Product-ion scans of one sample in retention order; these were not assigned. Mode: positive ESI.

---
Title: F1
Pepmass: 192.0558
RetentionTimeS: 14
mz: [97.028, 101.008, 113.010, 119.020, 121.017, 127.025, 131.019, 137.029, 143.020, 145.036, 149.029, 155.020, 161.030, 167.017, 173.030, 174.032, 175.033, 185.029]
RelativeIntensity: [24, 52, 45, 90, 16, 15, 71, 23, 58, 29, 41, 47, 78, 18, 100, 16, 14, 39]

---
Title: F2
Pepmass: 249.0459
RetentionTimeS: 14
mz: [101.008, 113.009, 119.019, 121.017, 129.004, 131.019, 137.029, 143.019, 147.014, 148.014, 149.026, 155.018, 161.031, 162.031, 171.013, 173.030, 177.027, 185.029]
RelativeIntensity: [38, 17, 54, 10, 49, 43, 23, 53, 100, 14, 16, 35, 38, 9, 20, 42, 9, 14]

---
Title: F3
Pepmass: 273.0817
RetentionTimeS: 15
mz: [85.031, 97.030, 119.018, 131.019, 143.019, 145.037, 155.019, 156.022, 161.030, 162.030, 173.030, 174.033, 175.029, 185.030, 191.039, 197.032, 203.040, 221.051]
RelativeIntensity: [13, 13, 15, 14, 62, 13, 38, 17, 87, 13, 100, 26, 11, 28, 11, 12, 26, 11]

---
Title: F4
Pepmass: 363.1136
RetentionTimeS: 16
mz: [85.030, 127.040, 143.018, 145.050, 155.021, 161.030, 173.029, 174.041, 183.050, 185.041, 191.039, 192.057, 200.043, 203.052, 204.051, 233.050, 245.050, 263.059]
RelativeIntensity: [4, 6, 8, 3, 4, 10, 8, 3, 9, 25, 4, 7, 4, 100, 4, 3, 6, 7]

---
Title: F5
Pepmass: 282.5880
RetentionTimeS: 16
mz: [119.019, 127.038, 138.034, 143.020, 144.033, 147.040, 153.041, 155.019, 161.030, 167.019, 173.030, 174.033, 183.051, 185.030, 192.056, 203.041, 216.123, 221.051]
RelativeIntensity: [18, 27, 17, 42, 16, 19, 21, 46, 51, 19, 100, 20, 33, 47, 32, 42, 22, 22]

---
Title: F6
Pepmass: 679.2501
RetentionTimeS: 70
mz: [337.104, 338.108, 365.136, 366.142, 367.138]
RelativeIntensity: [47, 15, 100, 23, 4]

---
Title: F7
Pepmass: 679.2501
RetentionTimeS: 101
mz: [337.105, 338.110, 339.113, 365.136, 366.140]
RelativeIntensity: [48, 11, 3, 100, 21]

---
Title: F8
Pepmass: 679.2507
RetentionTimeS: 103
mz: [337.106, 338.110, 365.137, 366.140, 367.143]
RelativeIntensity: [53, 10, 100, 21, 2]

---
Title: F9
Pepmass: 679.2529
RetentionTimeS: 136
mz: [243.113, 337.106, 338.110, 365.137, 366.140, 367.139, 622.026]
RelativeIntensity: [3, 58, 12, 100, 21, 2, 2]

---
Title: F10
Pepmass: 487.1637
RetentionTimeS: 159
mz: [209.039, 209.078, 210.082, 226.027, 243.053, 261.062, 267.057, 301.073, 302.076, 303.066]
RelativeIntensity: [3, 38, 5, 4, 3, 3, 4, 100, 16, 9]

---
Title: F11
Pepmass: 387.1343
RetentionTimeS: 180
mz: [135.082, 140.065, 213.044, 214.056, 231.054, 232.060, 249.065, 250.071, 251.069, 385.207, 387.138]
RelativeIntensity: [4, 5, 35, 4, 100, 6, 91, 9, 4, 4, 4]

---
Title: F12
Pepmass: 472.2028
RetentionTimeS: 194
mz: [127.034, 158.086, 171.092, 181.050, 265.104, 265.141, 275.081, 390.235, 408.247, 426.198, 454.192, 455.195, 469.237, 472.203]
RelativeIntensity: [3, 4, 4, 4, 3, 3, 4, 6, 5, 3, 48, 15, 5, 100]

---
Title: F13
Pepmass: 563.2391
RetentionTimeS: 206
mz: [227.059, 245.071, 247.095, 248.099, 263.081, 264.085, 267.159, 281.091, 285.131, 301.096, 302.102, 305.140, 319.107, 320.112, 321.126, 337.108, 338.109, 563.241]
RelativeIntensity: [3, 16, 12, 2, 21, 2, 9, 2, 3, 42, 6, 2, 100, 14, 7, 8, 2, 7]

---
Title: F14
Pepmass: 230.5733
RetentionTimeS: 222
mz: [77.041, 95.051, 105.035, 106.039, 117.003, 119.002, 145.018, 149.061, 150.064, 160.993, 163.029, 179.003, 180.004, 181.039, 197.014, 198.018, 215.024, 216.027]
RelativeIntensity: [6, 9, 100, 10, 4, 3, 3, 54, 8, 13, 8, 33, 3, 5, 62, 5, 82, 8]

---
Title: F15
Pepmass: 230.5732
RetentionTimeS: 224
mz: [77.041, 95.050, 100.993, 105.035, 106.038, 119.003, 145.017, 149.061, 150.062, 160.992, 163.029, 179.003, 180.008, 181.038, 197.014, 198.019, 215.024, 216.027]
RelativeIntensity: [4, 10, 3, 100, 7, 4, 4, 60, 9, 13, 6, 27, 3, 3, 40, 6, 76, 6]

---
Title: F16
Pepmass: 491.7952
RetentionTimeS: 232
mz: [89.061, 133.086, 144.076, 169.053, 177.111, 197.020, 215.025, 233.077, 281.130, 301.095, 303.035, 337.104]
RelativeIntensity: [100, 98, 52, 25, 37, 34, 35, 63, 34, 66, 27, 40]

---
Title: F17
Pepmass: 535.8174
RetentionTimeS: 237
mz: [89.062, 133.087, 166.091, 177.112, 233.080, 323.149, 337.113, 533.202, 534.261]
RelativeIntensity: [34, 100, 20, 38, 19, 18, 30, 20, 19]

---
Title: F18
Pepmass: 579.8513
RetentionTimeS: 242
mz: [89.062, 133.089, 144.081, 149.060, 177.115, 265.143, 267.156, 337.108, 338.108, 365.139, 366.147, 367.145]
RelativeIntensity: [46, 78, 21, 28, 31, 41, 34, 100, 34, 18, 29, 17]

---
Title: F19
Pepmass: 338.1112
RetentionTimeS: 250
mz: [151.079, 179.000, 197.017, 338.108]
RelativeIntensity: [22, 18, 33, 100]

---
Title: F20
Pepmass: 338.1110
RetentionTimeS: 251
mz: [153.092, 165.092, 338.112]
RelativeIntensity: [23, 29, 100]

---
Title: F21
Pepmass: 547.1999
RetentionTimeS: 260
mz: [233.081, 234.085, 335.188, 337.108, 338.110, 339.114]
RelativeIntensity: [13, 2, 5, 100, 23, 4]

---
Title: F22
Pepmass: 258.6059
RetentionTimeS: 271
mz: [77.041, 95.051, 105.035, 106.039, 115.007, 133.020, 160.993, 163.077, 164.081, 179.004, 180.010, 197.015, 198.017, 211.031, 215.025, 216.025, 229.042, 233.034]
RelativeIntensity: [2, 6, 100, 12, 2, 2, 9, 40, 4, 27, 3, 35, 4, 6, 53, 4, 4, 3]

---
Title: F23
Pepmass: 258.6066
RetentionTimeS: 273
mz: [77.042, 95.053, 105.035, 106.038, 107.040, 160.991, 163.078, 164.081, 179.003, 197.013, 198.018, 211.029, 215.025, 216.033, 229.046, 233.035]
RelativeIntensity: [3, 5, 100, 5, 2, 6, 46, 6, 17, 28, 4, 2, 45, 2, 2, 2]

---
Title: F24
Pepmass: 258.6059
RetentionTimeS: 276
mz: [105.035, 106.039, 112.992, 123.046, 131.004, 133.020, 151.031, 160.993, 163.078, 164.080, 179.004, 180.007, 197.015, 198.019, 209.074, 215.025, 216.027, 233.037]
RelativeIntensity: [100, 13, 5, 3, 5, 5, 5, 17, 40, 7, 35, 4, 68, 8, 4, 95, 8, 5]

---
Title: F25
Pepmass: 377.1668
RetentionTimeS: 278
mz: [105.036, 145.071, 149.062, 179.005, 191.063, 197.013, 197.083, 206.091, 207.064, 209.064, 215.026, 255.057, 258.104, 277.079, 295.088, 296.094, 313.100, 375.183]
RelativeIntensity: [31, 14, 11, 23, 13, 40, 14, 11, 6, 6, 69, 7, 100, 9, 52, 14, 29, 9]

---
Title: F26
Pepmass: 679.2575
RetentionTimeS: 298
mz: [267.096, 285.109, 337.109, 338.110, 339.111, 351.212, 353.233, 365.141, 366.144, 367.118, 367.151, 369.208, 385.191, 387.215, 471.203, 677.346]
RelativeIntensity: [2, 5, 59, 10, 2, 3, 5, 100, 22, 9, 4, 3, 2, 2, 3, 2]

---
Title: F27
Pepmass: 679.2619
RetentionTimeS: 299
mz: [229.076, 247.088, 285.104, 337.109, 338.112, 339.118, 351.218, 352.231, 353.234, 365.141, 365.203, 366.145, 367.124, 367.186, 387.211]
RelativeIntensity: [3, 3, 3, 59, 10, 3, 7, 2, 4, 100, 4, 22, 5, 3, 3]

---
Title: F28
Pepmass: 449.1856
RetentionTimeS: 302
mz: [125.098, 139.115, 149.062, 167.075, 171.103, 185.121, 189.116, 193.128, 215.028, 227.133, 241.146, 245.140, 259.153, 333.099, 334.106, 429.253, 447.245, 449.183]
RelativeIntensity: [4, 7, 5, 5, 6, 3, 8, 5, 6, 6, 11, 11, 9, 26, 4, 4, 11, 100]

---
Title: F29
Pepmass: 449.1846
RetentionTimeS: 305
mz: [133.103, 139.113, 189.116, 215.028, 229.074, 233.084, 241.149, 245.140, 259.142, 259.162, 333.098, 351.218, 447.245, 447.287, 449.184]
RelativeIntensity: [5, 5, 5, 5, 16, 8, 8, 8, 6, 8, 15, 7, 18, 10, 100]

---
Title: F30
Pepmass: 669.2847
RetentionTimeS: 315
mz: [165.096, 169.104, 227.144, 287.169, 337.111, 338.113, 353.104, 353.200, 354.110, 429.196, 489.224, 549.239, 550.238, 609.260, 610.269, 611.274, 622.042, 669.285]
RelativeIntensity: [6, 8, 10, 7, 100, 22, 87, 9, 20, 12, 9, 26, 9, 65, 22, 7, 19, 86]

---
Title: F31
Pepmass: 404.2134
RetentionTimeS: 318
mz: [83.050, 91.057, 93.072, 105.039, 105.072, 106.076, 111.046, 119.052, 121.067, 122.072, 129.058, 147.066, 153.034, 161.015, 175.046, 185.014, 267.061, 267.126]
RelativeIntensity: [6, 6, 21, 3, 100, 8, 8, 8, 86, 10, 19, 5, 4, 3, 4, 5, 3, 3]

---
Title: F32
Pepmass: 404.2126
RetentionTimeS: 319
mz: [83.052, 93.074, 105.072, 106.075, 111.045, 121.067, 129.055, 147.070, 149.062, 189.096]
RelativeIntensity: [5, 13, 100, 7, 4, 71, 12, 4, 5, 4]

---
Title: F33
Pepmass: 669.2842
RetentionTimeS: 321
mz: [169.104, 227.147, 337.113, 347.188, 353.107, 369.171, 409.171, 410.177, 429.195, 489.214, 490.224, 549.241, 550.244, 609.260, 610.266, 622.032, 667.330, 669.281]
RelativeIntensity: [6, 18, 15, 5, 12, 9, 12, 6, 9, 16, 6, 23, 10, 58, 18, 10, 7, 100]

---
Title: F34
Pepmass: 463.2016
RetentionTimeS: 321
mz: [93.073, 135.118, 171.105, 189.114, 227.127, 233.081, 243.088, 245.138, 255.161, 347.116, 425.262, 461.265, 463.201]
RelativeIntensity: [7, 6, 4, 8, 4, 5, 9, 4, 5, 19, 6, 5, 100]

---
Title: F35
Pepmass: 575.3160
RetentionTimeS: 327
mz: [171.103, 175.098, 189.115, 213.116, 227.131, 261.115, 262.123, 337.109, 338.113, 365.142, 369.195, 383.220, 387.212, 401.226, 415.240, 539.294, 557.302, 573.312]
RelativeIntensity: [7, 6, 9, 13, 34, 56, 7, 100, 14, 22, 10, 6, 12, 8, 9, 6, 7, 7]

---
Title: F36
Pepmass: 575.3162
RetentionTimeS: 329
mz: [189.118, 213.116, 227.130, 233.081, 261.113, 262.119, 337.112, 338.115, 339.119, 365.141, 366.144, 369.187, 387.200, 397.227, 401.222, 573.280, 573.317, 575.322]
RelativeIntensity: [6, 12, 22, 6, 59, 8, 100, 24, 5, 29, 5, 4, 7, 5, 6, 6, 5, 10]

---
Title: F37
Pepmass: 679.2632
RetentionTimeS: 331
mz: [337.111, 338.082, 338.116, 339.125, 365.141, 366.145, 367.150, 367.181, 381.160, 385.198, 677.323, 677.435]
RelativeIntensity: [56, 2, 15, 2, 100, 22, 4, 4, 2, 4, 2, 2]

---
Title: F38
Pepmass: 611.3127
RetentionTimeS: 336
mz: [197.082, 211.094, 213.116, 227.130, 337.109, 338.113, 365.146, 415.244, 417.086, 423.208, 424.213, 425.185, 437.220, 438.223, 609.241, 609.335, 609.370, 611.314]
RelativeIntensity: [3, 5, 3, 5, 2, 2, 2, 2, 2, 21, 4, 2, 10, 2, 2, 2, 2, 100]

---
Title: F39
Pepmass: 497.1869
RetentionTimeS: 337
mz: [233.080, 234.085, 245.068, 261.112, 381.097, 495.262, 495.298, 497.187]
RelativeIntensity: [13, 4, 4, 10, 8, 4, 6, 100]

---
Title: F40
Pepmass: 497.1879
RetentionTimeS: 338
mz: [163.118, 177.130, 223.136, 233.082, 234.088, 261.111, 334.113, 381.102, 382.103, 495.272, 495.307, 497.188]
RelativeIntensity: [2, 2, 2, 23, 2, 4, 2, 19, 6, 2, 2, 100]

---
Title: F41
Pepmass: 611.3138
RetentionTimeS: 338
mz: [197.082, 211.101, 213.117, 227.133, 337.105, 365.137, 415.235, 423.208, 424.207, 425.210, 437.217, 438.221, 609.264, 609.312, 609.366, 611.314]
RelativeIntensity: [3, 3, 3, 3, 5, 3, 4, 13, 6, 4, 11, 3, 3, 5, 7, 100]

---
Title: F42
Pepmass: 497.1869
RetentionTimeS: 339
mz: [105.033, 129.060, 133.108, 149.059, 157.085, 233.083, 234.085, 235.081, 261.112, 263.091, 267.060, 277.070, 285.072, 305.108, 381.100, 382.105, 495.303, 497.187]
RelativeIntensity: [2, 1, 1, 1, 1, 35, 7, 1, 2, 1, 1, 4, 1, 2, 29, 8, 1, 100]

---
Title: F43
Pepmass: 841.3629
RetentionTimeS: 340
mz: [91.057, 279.179, 291.162, 339.205, 340.205, 399.224, 455.233, 525.221, 541.246, 601.273, 661.293, 662.302, 721.314, 722.318, 781.334, 782.344, 783.340, 841.359]
RelativeIntensity: [2, 5, 2, 6, 2, 2, 2, 2, 3, 2, 5, 4, 16, 5, 34, 10, 4, 100]

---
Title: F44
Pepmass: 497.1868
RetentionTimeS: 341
mz: [105.036, 129.052, 233.082, 234.088, 261.112, 277.073, 278.077, 375.146, 381.101, 382.105, 495.294, 497.187]
RelativeIntensity: [2, 6, 22, 4, 3, 10, 2, 4, 16, 4, 2, 100]

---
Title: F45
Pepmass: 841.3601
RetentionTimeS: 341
mz: [141.073, 279.178, 339.204, 399.219, 400.228, 459.249, 481.225, 541.253, 601.271, 602.266, 661.290, 721.260, 721.314, 722.315, 781.339, 782.343, 783.357, 841.360]
RelativeIntensity: [2, 4, 6, 2, 2, 2, 2, 2, 4, 2, 5, 2, 14, 5, 31, 13, 5, 100]

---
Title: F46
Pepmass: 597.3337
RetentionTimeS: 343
mz: [125.096, 171.107, 189.115, 211.099, 227.132, 337.103, 388.252, 407.071, 407.251, 408.059, 409.073, 409.180, 409.221, 410.229, 413.226, 437.220, 595.349, 597.333]
RelativeIntensity: [5, 3, 3, 9, 9, 6, 3, 5, 3, 3, 3, 3, 13, 4, 4, 12, 19, 100]

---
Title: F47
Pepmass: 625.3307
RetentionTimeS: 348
mz: [393.977, 437.222, 455.994, 476.002, 477.996, 540.015, 541.019, 558.025, 622.040, 623.042, 625.331]
RelativeIntensity: [2, 3, 2, 3, 4, 11, 2, 4, 100, 26, 10]

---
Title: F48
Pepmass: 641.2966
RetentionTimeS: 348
mz: [227.131, 228.136, 245.074, 263.086, 264.090, 283.093, 285.104, 301.100, 335.225, 337.106, 415.171, 437.198, 453.188, 454.191, 471.199, 472.198, 639.352, 641.295]
RelativeIntensity: [57, 12, 15, 26, 5, 5, 4, 15, 4, 7, 9, 5, 66, 19, 43, 14, 7, 100]

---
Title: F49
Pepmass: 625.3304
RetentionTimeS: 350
mz: [455.996, 476.000, 477.997, 540.015, 558.026, 622.039, 623.043, 625.329]
RelativeIntensity: [2, 2, 5, 11, 4, 100, 25, 5]

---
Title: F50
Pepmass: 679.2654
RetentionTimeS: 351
mz: [321.113, 335.225, 337.111, 338.117, 365.143, 365.199, 365.240, 366.145, 367.147, 367.220, 369.199, 381.136, 437.203, 438.203, 439.207, 493.249, 641.306, 677.461]
RelativeIntensity: [3, 2, 53, 13, 100, 3, 4, 22, 4, 3, 3, 5, 16, 11, 3, 4, 2, 4]

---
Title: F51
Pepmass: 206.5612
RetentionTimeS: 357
mz: [77.041, 95.052, 105.038, 106.042, 150.988, 160.994, 169.000, 179.004, 197.016, 198.019]
RelativeIntensity: [12, 23, 60, 11, 14, 25, 9, 50, 100, 7]

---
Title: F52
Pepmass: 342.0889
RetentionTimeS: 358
mz: [77.042, 95.051, 105.036, 106.040, 149.062, 150.066, 150.987, 163.077, 168.997, 194.977, 195.014, 212.989, 220.994, 230.997, 239.004, 257.015, 265.014, 283.031]
RelativeIntensity: [4, 6, 100, 9, 78, 5, 19, 7, 9, 5, 9, 20, 5, 6, 25, 5, 6, 24]

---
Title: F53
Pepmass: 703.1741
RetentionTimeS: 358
mz: [149.062, 267.060, 285.068, 334.099, 371.086, 389.053, 390.056, 391.053, 407.064, 408.067, 409.062, 410.064, 425.075]
RelativeIntensity: [5, 3, 3, 3, 3, 18, 3, 4, 100, 18, 28, 4, 2]

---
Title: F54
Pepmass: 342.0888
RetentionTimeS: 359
mz: [95.052, 105.036, 106.040, 149.062, 150.066, 150.987, 163.079, 168.998, 177.003, 194.979, 195.013, 212.988, 220.995, 230.998, 239.005, 265.017, 283.031, 284.033]
RelativeIntensity: [6, 100, 8, 70, 7, 25, 8, 11, 4, 5, 11, 23, 5, 7, 24, 8, 24, 4]

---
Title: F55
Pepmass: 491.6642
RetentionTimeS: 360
mz: [105.036, 149.063, 150.066, 179.005, 197.016, 215.027, 267.059, 273.082, 285.070, 334.102, 335.105, 336.099, 345.072, 371.087, 372.091, 389.099, 475.116, 476.119]
RelativeIntensity: [29, 49, 5, 3, 6, 8, 5, 2, 7, 100, 12, 2, 3, 12, 2, 8, 27, 7]

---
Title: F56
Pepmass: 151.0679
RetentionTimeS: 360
mz: [77.041, 95.052, 96.055, 105.038, 106.041, 149.063]
RelativeIntensity: [18, 29, 4, 100, 16, 17]

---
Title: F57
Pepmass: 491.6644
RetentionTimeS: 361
mz: [105.036, 106.039, 149.063, 150.066, 179.005, 197.016, 215.027, 267.059, 273.082, 285.070, 334.103, 335.105, 345.070, 371.088, 372.090, 389.098, 475.116, 476.119]
RelativeIntensity: [34, 3, 58, 6, 4, 7, 12, 7, 3, 9, 100, 12, 3, 13, 3, 9, 30, 8]

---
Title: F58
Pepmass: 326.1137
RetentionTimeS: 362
mz: [105.036, 106.040, 149.062, 150.065, 199.050, 201.046, 207.053, 225.064, 268.269, 269.094, 303.073]
RelativeIntensity: [61, 8, 100, 20, 13, 4, 4, 6, 16, 4, 6]

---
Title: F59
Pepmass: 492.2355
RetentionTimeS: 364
mz: [105.036, 106.039, 149.063, 150.066, 179.005, 197.016, 215.027, 267.059, 273.083, 285.070, 334.103, 335.105, 336.100, 345.071, 371.087, 389.099, 475.116, 476.120]
RelativeIntensity: [34, 2, 56, 5, 4, 6, 9, 6, 3, 8, 100, 10, 2, 3, 11, 9, 29, 8]

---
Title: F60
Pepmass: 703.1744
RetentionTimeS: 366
mz: [149.063, 215.029, 267.055, 285.071, 337.113, 371.087, 389.055, 390.059, 391.053, 407.065, 408.069, 409.062, 410.067, 411.064, 425.075]
RelativeIntensity: [6, 3, 2, 5, 3, 2, 15, 3, 5, 100, 20, 29, 5, 3, 2]

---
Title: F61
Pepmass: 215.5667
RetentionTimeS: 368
mz: [95.051, 105.037, 117.006, 160.989, 179.004, 197.016, 198.015]
RelativeIntensity: [15, 87, 7, 9, 42, 100, 6]

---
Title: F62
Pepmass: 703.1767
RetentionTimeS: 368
mz: [149.067, 215.023, 227.135, 285.071, 337.114, 371.089, 371.253, 385.046, 389.054, 390.060, 391.052, 407.065, 408.068, 409.064, 410.066]
RelativeIntensity: [4, 3, 3, 6, 3, 4, 2, 2, 15, 3, 5, 100, 20, 26, 7]

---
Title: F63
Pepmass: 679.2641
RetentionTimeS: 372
mz: [337.111, 338.113, 365.143, 365.242, 366.146, 367.143]
RelativeIntensity: [51, 10, 100, 3, 25, 2]

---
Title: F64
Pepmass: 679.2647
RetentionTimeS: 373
mz: [337.112, 338.115, 339.118, 365.144, 365.240, 366.147, 367.154]
RelativeIntensity: [53, 11, 3, 100, 2, 27, 5]

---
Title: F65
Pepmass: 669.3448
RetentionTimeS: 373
mz: [233.081, 247.090, 261.106, 337.112, 338.116, 353.101, 353.211, 355.225, 356.227, 371.218, 373.234, 374.238, 375.236, 389.228, 391.245, 525.193, 622.037, 669.342]
RelativeIntensity: [9, 6, 5, 100, 17, 5, 8, 21, 4, 9, 54, 10, 4, 6, 16, 3, 4, 16]

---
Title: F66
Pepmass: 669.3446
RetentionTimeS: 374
mz: [215.062, 229.080, 233.076, 247.091, 261.106, 337.111, 338.112, 353.100, 353.202, 355.224, 371.219, 373.235, 374.238, 391.243, 511.173, 525.188, 622.041, 669.346]
RelativeIntensity: [6, 5, 14, 11, 6, 100, 17, 6, 8, 7, 23, 46, 6, 17, 10, 8, 6, 8]

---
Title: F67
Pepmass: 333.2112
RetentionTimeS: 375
mz: [105.037, 149.063, 150.066, 179.006, 197.015, 215.027]
RelativeIntensity: [27, 100, 11, 4, 4, 6]

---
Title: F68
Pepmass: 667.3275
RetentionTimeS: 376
mz: [229.081, 233.078, 247.090, 337.113, 337.243, 338.115, 351.128, 353.102, 353.205, 355.222, 371.218, 373.233, 374.236, 389.228, 391.245, 511.169, 525.191, 667.332]
RelativeIntensity: [8, 10, 16, 100, 6, 30, 9, 7, 10, 9, 22, 35, 8, 11, 17, 7, 10, 5]

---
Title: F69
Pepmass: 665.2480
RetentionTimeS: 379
mz: [337.111, 338.115, 351.128, 352.133, 353.134, 371.215]
RelativeIntensity: [82, 12, 100, 19, 2, 2]

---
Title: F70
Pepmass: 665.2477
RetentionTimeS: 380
mz: [337.112, 338.115, 339.116, 351.128, 352.131, 353.139, 371.217]
RelativeIntensity: [71, 15, 3, 100, 18, 4, 4]

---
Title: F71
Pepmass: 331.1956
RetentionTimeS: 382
mz: [105.036, 106.040, 119.050, 149.063, 150.066, 163.079, 215.027]
RelativeIntensity: [26, 3, 7, 100, 11, 7, 4]

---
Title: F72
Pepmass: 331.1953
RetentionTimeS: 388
mz: [105.036, 119.053, 149.026, 149.063, 150.065, 179.002, 215.025, 331.194]
RelativeIntensity: [30, 5, 3, 100, 15, 3, 4, 4]

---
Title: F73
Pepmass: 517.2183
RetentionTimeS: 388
mz: [105.036, 113.060, 149.063, 150.067, 193.090, 233.082, 459.270, 515.295, 515.347]
RelativeIntensity: [12, 5, 100, 11, 10, 4, 4, 4, 4]

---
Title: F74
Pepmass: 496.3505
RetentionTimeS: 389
mz: [104.110, 125.002, 184.077, 185.076, 215.029, 258.114, 267.054, 313.276, 478.335, 493.315, 496.351]
RelativeIntensity: [23, 6, 100, 5, 4, 5, 3, 4, 4, 4, 26]

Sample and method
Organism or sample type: Homo sapiens
Acquired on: maXis
Preparation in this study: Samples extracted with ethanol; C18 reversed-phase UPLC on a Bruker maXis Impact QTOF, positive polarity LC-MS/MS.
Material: skin swab
Clinical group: healthy late preterm infant
Method: C18 RP-UPLC maXis Impact positive mode
